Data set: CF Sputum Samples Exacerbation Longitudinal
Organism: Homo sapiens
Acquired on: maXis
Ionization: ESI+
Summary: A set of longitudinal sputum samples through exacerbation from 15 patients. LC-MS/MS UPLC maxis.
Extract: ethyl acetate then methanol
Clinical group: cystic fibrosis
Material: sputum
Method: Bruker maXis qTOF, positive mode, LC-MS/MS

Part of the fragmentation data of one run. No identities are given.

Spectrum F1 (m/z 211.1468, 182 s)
88.9531/32%|98.0609/40%|98.9557/49%|99.0646/38%|106.9629/39%|110.0617/56%|114.0943/81%|115.9697/100%|119.9547/35%|122.9533/33%|124.9758/46%|126.1289/32%|133.9783/42%|137.0762/38%|138.1329/69%|140.9631/58%|142.9863/69%|143.1227/34%|152.0161/38%|153.0673/65%|154.0752/43%|154.9601/34%|155.0790/34%|156.9720/77%|158.9703/66%|159.9721/35%|163.9510/32%|167.1621/37%|170.9626/38%|172.9704/40%|176.9808/75%|178.9337/47%|179.9574/39%|183.1511/34%|194.1190/41%|211.1465/34%

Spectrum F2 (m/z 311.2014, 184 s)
47.9743/25%|96.0610/23%|102.0541/40%|104.0563/23%|110.0762/40%|115.0898/23%|116.0955/26%|120.0828/67%|129.1040/100%|136.0788/49%|143.1235/23%|157.1364/27%|181.1094/35%|183.1544/24%|184.0788/24%|199.1310/26%|213.1473/30%|216.0803/25%|219.1099/24%|225.1805/28%|226.1563/46%|228.7616/29%|229.0627/25%|229.1320/26%|235.1194/47%|237.1143/23%|239.7540/29%|240.1425/27%|244.1654/31%|264.1274/25%|268.1011/25%|276.1377/24%|276.9106/38%|290.0972/24%|294.9126/40%|304.1336/25%

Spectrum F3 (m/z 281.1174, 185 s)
103.0544/11%|104.0590/8%|107.0510/4%|120.0817/100%|121.0843/18%|129.1035/5%|132.1017/5%|247.0754/7%

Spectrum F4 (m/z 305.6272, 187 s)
101.1054/31%|120.1030/35%|129.0684/53%|132.0985/42%|133.1069/33%|145.0722/34%|146.0271/72%|172.0811/48%|193.0889/39%|196.0286/34%|197.1336/45%|202.1002/36%|211.0394/55%|211.1119/31%|212.0997/32%|213.1118/74%|221.0970/32%|240.0839/34%|241.1118/39%|250.1139/47%|252.1186/32%|254.3006/33%|259.1121/95%|263.9098/63%|266.1138/44%|269.0498/71%|273.0574/33%|282.0390/48%|283.0223/43%|285.1181/98%|286.1168/46%|289.1097/45%|292.0903/33%|296.2341/32%|297.1213/65%|303.1275/100%

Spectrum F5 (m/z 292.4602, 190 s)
120.0823/100%|123.0655/21%|124.0743/21%|129.1035/30%|130.0411/20%|130.0683/21%|130.0842/20%|136.0778/35%|147.0372/22%|172.0711/20%|177.0072/21%|178.8990/22%|188.0203/22%|199.1422/20%|199.1874/20%|210.0846/24%|214.0519/23%|218.0860/22%|221.9323/21%|223.0247/21%|226.0725/20%|228.9242/20%|236.0796/20%|241.2200/22%|251.9109/21%|252.9124/25%|257.9698/20%|260.1157/21%|261.0733/24%|261.1247/23%|264.0664/28%|268.0590/23%|269.9256/22%|270.0656/25%|275.9889/20%

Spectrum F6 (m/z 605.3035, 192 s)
120.0799/28%|129.1039/43%|136.0766/58%|155.1195/27%|187.1103/42%|200.1421/53%|201.0943/25%|201.1230/30%|215.1072/25%|215.1413/32%|216.1030/30%|217.0864/34%|228.1409/27%|229.1212/66%|229.1598/28%|230.0812/30%|231.0812/30%|243.1431/39%|245.0752/26%|245.1086/23%|257.1585/40%|263.1428/60%|271.0822/28%|315.1703/29%|343.1676/100%|343.2368/23%|357.1281/24%|359.1198/24%|360.1138/24%|363.1516/26%|381.1841/47%|393.2252/24%|400.1185/25%|428.2584/36%|499.2517/24%|532.2700/23%

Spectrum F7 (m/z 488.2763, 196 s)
120.0819/39%|129.0671/34%|129.1016/65%|132.0162/16%|132.1044/18%|136.0772/26%|147.1157/22%|159.0889/18%|162.0935/60%|166.0859/19%|173.0594/26%|173.0867/18%|181.0617/20%|183.1136/24%|188.0722/18%|197.1313/37%|199.1100/16%|201.1254/100%|202.1275/17%|215.1431/43%|217.0831/17%|223.0396/16%|225.1275/24%|226.1186/18%|227.1039/17%|229.1200/28%|242.1534/64%|243.1395/52%|244.1407/16%|245.0736/20%|262.1549/16%|276.8873/21%|340.1508/17%|357.6579/18%|394.8132/17%|441.2098/22%

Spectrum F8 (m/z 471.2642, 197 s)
97.0270/14%|118.0854/22%|129.1047/25%|132.0822/37%|132.1042/15%|136.0771/100%|157.1005/16%|159.0908/31%|170.0591/29%|183.1550/17%|197.1346/19%|201.1186/21%|215.1422/15%|230.1574/21%|231.1708/21%|233.1315/23%|243.1383/17%|261.1486/18%|268.1305/21%|307.1281/14%|317.1951/38%|317.6920/17%|331.1518/15%|337.1216/15%|385.8017/16%|389.7341/46%|390.2338/28%|395.8262/14%|413.1767/16%|439.2627/15%|448.2691/17%|451.2216/17%|459.7437/17%|464.1366/23%|468.7011/24%|468.8022/17%

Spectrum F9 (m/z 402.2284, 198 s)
110.0708/52%|113.1107/37%|120.0818/100%|127.0885/71%|128.1079/42%|129.1046/62%|132.1049/37%|136.0784/42%|155.0831/57%|157.0826/36%|171.1160/66%|193.9832/37%|199.1833/45%|201.0904/43%|201.1267/39%|213.1618/44%|227.1756/68%|228.1239/38%|243.1388/62%|254.1669/71%|255.1836/40%|264.1662/40%|269.0764/39%|272.1538/45%|307.0909/41%|311.8136/37%|321.1032/37%|324.1322/38%|332.1243/39%|335.1428/37%|343.0967/38%|348.1878/42%|350.8332/36%|362.2083/38%|373.2481/63%|382.1422/51%

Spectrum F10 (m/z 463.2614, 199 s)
120.0806/43%|129.1033/39%|136.0765/41%|166.0627/23%|166.0881/44%|173.1291/100%|185.1348/25%|201.1233/76%|215.1527/33%|229.1215/26%|233.1476/23%|241.0871/23%|245.0949/29%|245.1927/26%|253.1038/24%|263.1440/42%|278.1554/32%|279.1738/25%|300.1631/36%|316.1666/34%|334.1609/35%|342.1242/30%|344.2234/31%|375.2308/23%|377.7254/25%|379.1620/22%|383.0508/23%|386.1106/24%|400.6835/25%|404.1528/24%|404.2168/23%|425.2500/23%|439.7157/23%|440.7542/24%|443.2453/28%|461.2780/24%

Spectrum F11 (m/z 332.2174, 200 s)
110.0723/31%|120.0796/9%|136.0737/14%|143.1200/15%|157.0630/9%|162.1053/13%|166.0628/20%|179.0801/9%|200.0954/11%|201.1299/9%|207.1241/11%|209.1042/25%|211.1298/12%|213.0688/9%|235.1208/100%|237.1020/15%|243.9104/10%|252.0586/9%|256.2115/9%|259.0944/10%|261.9455/9%|262.1162/9%|278.1686/12%|284.0748/10%|284.1109/9%|287.0646/10%|288.9019/9%|290.8807/10%|294.1995/10%|299.1494/9%|303.9843/11%|304.2187/13%|306.1566/26%|308.9001/9%|312.9814/10%|330.1934/16%

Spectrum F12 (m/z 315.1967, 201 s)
120.0802/83%|129.1025/67%|130.0638/61%|132.0840/100%|136.0784/57%|138.0587/36%|144.0824/39%|157.1329/37%|159.0930/79%|163.0731/39%|170.0616/75%|185.1077/72%|201.0989/36%|202.1105/35%|207.0893/37%|216.0393/37%|220.1393/37%|221.0526/35%|240.9326/43%|254.1632/40%|255.1562/35%|260.1544/36%|263.9107/37%|273.9012/37%|292.0699/36%|295.1929/34%|295.9275/37%|296.9170/51%|299.1356/46%|302.1170/37%|309.1922/35%|313.1786/40%

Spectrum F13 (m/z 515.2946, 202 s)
102.0561/100%|147.1155/50%|148.0428/50%|159.0744/49%|166.0883/74%|188.0777/54%|215.1420/99%|229.1161/58%|229.1581/49%|231.1732/54%|233.1501/80%|240.1332/64%|244.1218/51%|263.1393/52%|264.1468/72%|273.1660/52%|285.1693/50%|375.1846/53%|382.6886/49%|387.1899/99%|393.1383/62%|398.2214/58%|402.7457/49%|406.0755/54%|417.6752/54%|435.6591/54%|437.2349/61%|454.1791/50%|456.1662/56%|461.6617/60%|469.9040/57%|491.5677/55%|497.3339/51%|497.4182/57%|512.2427/50%|513.7150/52%

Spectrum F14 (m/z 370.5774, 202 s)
120.0816/30%|129.1050/17%|136.0761/18%|141.1010/12%|147.1161/25%|155.0846/25%|157.1122/18%|170.0902/12%|183.1576/14%|186.0959/13%|201.1226/16%|207.1093/12%|218.1527/29%|231.1139/13%|232.1151/12%|241.0995/13%|242.1947/25%|270.1969/30%|279.1188/14%|284.1286/100%|285.8688/12%|298.1314/12%|300.1602/15%|302.8854/14%|318.9945/13%|325.1134/12%|329.9759/13%|345.8966/13%|349.1652/14%|354.8742/13%|355.2808/55%|356.2821/13%|366.2544/18%|367.1368/13%

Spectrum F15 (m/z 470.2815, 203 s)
120.0819/64%|129.1023/46%|130.0661/42%|132.0996/42%|136.0776/40%|156.0767/69%|159.0931/41%|170.0598/47%|171.1118/48%|173.0618/40%|180.1123/34%|187.0894/35%|213.1631/33%|215.1426/70%|225.1380/31%|227.1793/47%|229.1564/37%|231.1708/100%|235.1107/63%|243.1365/79%|244.0939/43%|252.1299/36%|263.1386/37%|269.0927/35%|365.0995/32%|376.2149/54%|376.7167/52%|380.7095/32%|385.6633/35%|391.1566/32%|409.2943/33%|425.3013/37%|428.0906/32%|433.9204/34%|454.5100/34%|468.2386/34%

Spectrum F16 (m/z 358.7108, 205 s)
113.0723/22%|118.0875/25%|120.0136/23%|120.0812/35%|140.0914/23%|173.1291/100%|193.9583/23%|233.9013/24%|237.1318/28%|246.1463/22%|254.1546/22%|257.0883/27%|263.1418/22%|265.1537/22%|273.9066/23%|279.8774/25%|281.1039/25%|281.1306/23%|291.8999/30%|292.8936/30%|298.0042/27%|298.0798/22%|299.1253/27%|301.9129/27%|308.1660/22%|313.2596/24%|313.7882/24%|315.0975/27%|317.1073/22%|320.1126/23%|320.9053/44%|330.1277/23%|335.1294/23%|339.1453/29%|351.2061/23%

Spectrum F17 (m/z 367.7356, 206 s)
120.0842/42%|129.1032/22%|157.1358/82%|158.1499/15%|159.0943/15%|166.0645/42%|173.1315/21%|188.0394/16%|192.1375/18%|207.1288/18%|209.1038/31%|210.1103/20%|218.1712/15%|224.1734/16%|232.9496/15%|235.1209/100%|237.9025/17%|240.1298/16%|244.1250/20%|251.1580/31%|270.1927/19%|275.1530/20%|282.1359/17%|287.1725/17%|294.9066/15%|305.8053/16%|306.1618/41%|307.1850/16%|308.9070/24%|311.1111/15%|320.1375/19%|322.1826/18%|324.1417/15%|337.1362/15%|349.1317/16%|350.1807/26%

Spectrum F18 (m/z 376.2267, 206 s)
120.0826/100%|129.1012/28%|130.0683/20%|132.0914/17%|135.9461/19%|150.0619/16%|168.1026/17%|172.1234/25%|183.1501/16%|197.9420/18%|198.1324/16%|206.1081/17%|208.1073/18%|210.0237/17%|216.0891/18%|223.0782/19%|228.0759/18%|229.1638/22%|229.9884/19%|231.1155/18%|232.0665/16%|233.0408/21%|241.0717/17%|249.1381/17%|253.1119/16%|260.0752/21%|260.8932/17%|261.1215/18%|263.1429/40%|263.1650/16%|269.1580/17%|275.0705/16%|293.1423/16%|294.9114/22%|329.0961/25%|360.1312/18%

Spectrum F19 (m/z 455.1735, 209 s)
120.0815/94%|129.1045/72%|147.0758/43%|186.0932/66%|188.0804/42%|215.1427/42%|225.1270/58%|229.1553/65%|243.1382/42%|264.1059/66%|278.0027/48%|280.1671/42%|328.8561/55%|339.1151/45%|345.7005/43%|353.1437/46%|356.1540/46%|361.3672/48%|362.1424/61%|368.1824/44%|369.6541/43%|379.1462/43%|381.1251/42%|384.6778/44%|389.1561/44%|389.7079/49%|397.6602/98%|398.1575/93%|398.6548/100%|418.2041/47%|419.6559/85%|421.8832/43%|427.6954/43%|437.1101/42%|447.7257/48%|455.1736/76%

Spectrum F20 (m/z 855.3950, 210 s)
229.1561/57%|368.1463/76%|376.6586/52%|445.1900/67%|489.2583/68%|525.8019/63%|534.2093/55%|574.7988/69%|578.1648/60%|614.4047/96%|635.2679/53%|636.0356/71%|644.0221/87%|646.2197/54%|648.6910/65%|670.2989/56%|683.2577/53%|691.3029/57%|703.8496/56%|717.0261/63%|736.3337/65%|741.3538/87%|741.7006/53%|747.8978/85%|749.2427/75%|755.4876/62%|755.6299/75%|793.3668/55%|794.3929/55%|818.4851/55%|831.4493/84%|837.3590/62%|850.4654/72%|852.9687/68%|853.5070/57%|855.4018/100%

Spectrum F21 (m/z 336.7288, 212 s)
112.0443/35%|120.0821/85%|132.1069/65%|133.1069/35%|142.1221/48%|170.0591/59%|186.1530/46%|187.1375/42%|193.0751/34%|206.0938/36%|212.0823/42%|213.1124/38%|246.0504/35%|251.0643/34%|254.1251/36%|265.0910/37%|268.9654/37%|272.1308/39%|276.8997/77%|281.1841/40%|282.1627/40%|282.2007/44%|283.9473/34%|292.9277/39%|293.9000/34%|294.9251/56%|299.2280/100%|300.2278/39%|304.1093/34%|312.9155/44%|322.6814/36%|326.1405/34%|326.2365/70%|327.2115/73%|330.9264/61%|333.1140/37%

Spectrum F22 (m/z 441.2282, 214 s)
100.1132/22%|103.0531/34%|120.0826/47%|121.0844/19%|128.1091/100%|133.0633/14%|136.0767/22%|149.0640/23%|152.1119/14%|156.0678/26%|162.0946/15%|164.1074/16%|177.0856/14%|187.1171/15%|201.1253/20%|208.0962/17%|214.1276/15%|215.1481/15%|230.1415/22%|250.0908/16%|256.1255/14%|275.1773/16%|285.1055/18%|289.1319/14%|301.0870/15%|313.2174/14%|314.8820/14%|322.0801/15%|325.1349/14%|331.6736/17%|347.6570/16%|357.1839/17%|377.6712/14%|382.9028/15%|395.6679/15%|416.2122/14%

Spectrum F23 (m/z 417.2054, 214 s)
120.0821/80%|128.0786/43%|129.1100/43%|130.0659/89%|136.0761/73%|183.1188/45%|183.1527/76%|186.0281/54%|217.1406/80%|227.1691/43%|229.1591/45%|252.1491/100%|256.1447/76%|263.1482/60%|283.8903/53%|295.1566/97%|302.1538/47%|315.8823/44%|318.6607/44%|331.1808/48%|337.0814/53%|341.6599/43%|348.2035/44%|353.1220/44%|353.1706/52%|358.1135/43%|358.1474/49%|363.1362/59%|367.3733/43%|381.1951/64%|383.6625/45%|389.1623/82%|393.9240/44%|397.1815/47%|398.2072/73%|398.8094/45%

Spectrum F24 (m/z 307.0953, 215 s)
127.0402/8%|130.0659/100%|131.0700/7%|139.0357/10%|146.0614/7%|167.0085/15%|170.0618/7%|172.0502/11%|173.0392/8%|180.0589/7%|188.0367/8%|188.0762/8%|192.9728/8%|194.9435/8%|205.0922/7%|207.1351/7%|211.0720/8%|218.9420/7%|241.0470/13%|245.0258/13%|250.0531/13%|253.0707/7%|263.0353/8%|263.1580/12%|266.0457/7%|268.0034/8%|269.1319/9%|278.0486/14%|280.9471/8%|291.1353/8%|293.0844/7%|296.0702/8%|297.0705/9%|297.1241/9%|303.1037/7%

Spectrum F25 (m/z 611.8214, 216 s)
116.0723/100%|132.1054/40%|229.1627/46%|261.1376/41%|279.1487/48%|297.1948/74%|302.1776/55%|316.1582/55%|325.1915/76%|329.1430/65%|345.1832/38%|393.2133/49%|420.2188/41%|438.2759/38%|441.7271/68%|444.2480/51%|450.1630/43%|463.7165/44%|472.2627/81%|479.7743/40%|482.2622/46%|497.2762/46%|497.7468/38%|508.2626/64%|509.5601/37%|539.0270/37%|543.6574/43%|546.7197/63%|554.2913/60%|554.7900/43%|555.2983/47%|557.2747/45%|558.1611/42%|601.3382/38%|603.2984/42%|611.8261/46%

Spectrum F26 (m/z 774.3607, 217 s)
143.0823/17%|158.0481/15%|173.1274/9%|201.1262/12%|226.1208/11%|227.1064/11%|231.0622/38%|256.1650/20%|257.1745/8%|262.0969/8%|273.0744/31%|388.1021/100%|389.1070/18%|390.1038/10%|426.2702/12%|447.2500/8%|455.1785/19%|473.1959/39%|474.1978/15%|483.1778/11%|501.1875/96%|502.1828/23%|503.1891/9%|510.6928/9%|532.6924/9%|542.3108/12%|572.2247/55%|572.6986/8%|573.2258/24%|574.2328/15%|627.3074/9%|630.3267/9%|643.2651/10%|693.3273/10%|696.8554/12%|771.4991/15%

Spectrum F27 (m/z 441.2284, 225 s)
102.0662/21%|120.0805/28%|121.0799/22%|143.1156/18%|155.1162/20%|156.1068/20%|162.0927/100%|163.0959/27%|172.0685/20%|185.1117/17%|187.1508/29%|198.1297/19%|202.0172/18%|210.1276/18%|220.0684/18%|243.1540/18%|256.0300/19%|264.1274/19%|268.8805/18%|275.0507/18%|289.1078/21%|300.9213/19%|309.1310/19%|312.1504/19%|319.1163/19%|334.1100/20%|335.3699/20%|341.6568/18%|347.1785/18%|360.9172/19%|371.8690/19%|372.1684/25%|382.1282/21%|390.1412/19%|403.6729/19%|414.1522/23%

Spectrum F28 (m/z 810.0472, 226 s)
86.0989/41%|155.0840/42%|161.1018/53%|254.1324/41%|306.1499/42%|407.1832/40%|415.2749/42%|418.2195/85%|440.2739/41%|446.2073/100%|447.2232/67%|485.2913/46%|522.7307/55%|585.9623/39%|610.7744/39%|613.3544/48%|622.1342/45%|634.3253/42%|648.3159/39%|672.2583/39%|681.8331/43%|698.9321/45%|706.2488/46%|720.9323/58%|735.2811/41%|737.9061/51%|741.9066/54%|759.4423/50%|763.3412/51%|790.9415/53%|794.9035/52%|802.9758/48%|806.4365/41%|807.8839/61%|808.4140/72%|810.0496/89%

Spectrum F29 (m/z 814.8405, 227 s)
141.0943/22%|229.1577/100%|230.1583/24%|242.0832/23%|244.1436/24%|280.1438/25%|350.6729/22%|379.2315/24%|406.0716/20%|432.1810/21%|454.3022/24%|500.7439/19%|520.7350/20%|541.2239/21%|545.6267/21%|584.7393/21%|596.2686/21%|627.7761/22%|644.0118/20%|646.0174/22%|650.7353/20%|658.7661/21%|660.3351/19%|692.6798/22%|705.3447/19%|707.8734/23%|719.3087/22%|732.6607/19%|733.0378/27%|739.9673/22%|751.6252/19%|765.8010/21%|805.3492/19%|811.8414/74%|812.3353/60%|812.8452/40%

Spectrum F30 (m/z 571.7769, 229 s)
132.1030/37%|136.0775/23%|171.1560/20%|185.1726/23%|223.1096/100%|225.1130/25%|231.1713/52%|235.1134/23%|251.1030/54%|325.6591/44%|360.2305/22%|376.7088/21%|380.1472/64%|382.2060/20%|389.7246/20%|408.1757/20%|415.8672/23%|433.8748/21%|436.8272/19%|438.2405/27%|441.2803/29%|442.3099/21%|452.1794/25%|456.6829/23%|464.6684/23%|473.2751/21%|480.5025/27%|483.1192/21%|492.2254/22%|502.7098/20%|523.5704/21%|524.8942/21%|538.3803/25%|554.5981/21%|557.7474/20%|560.6276/20%
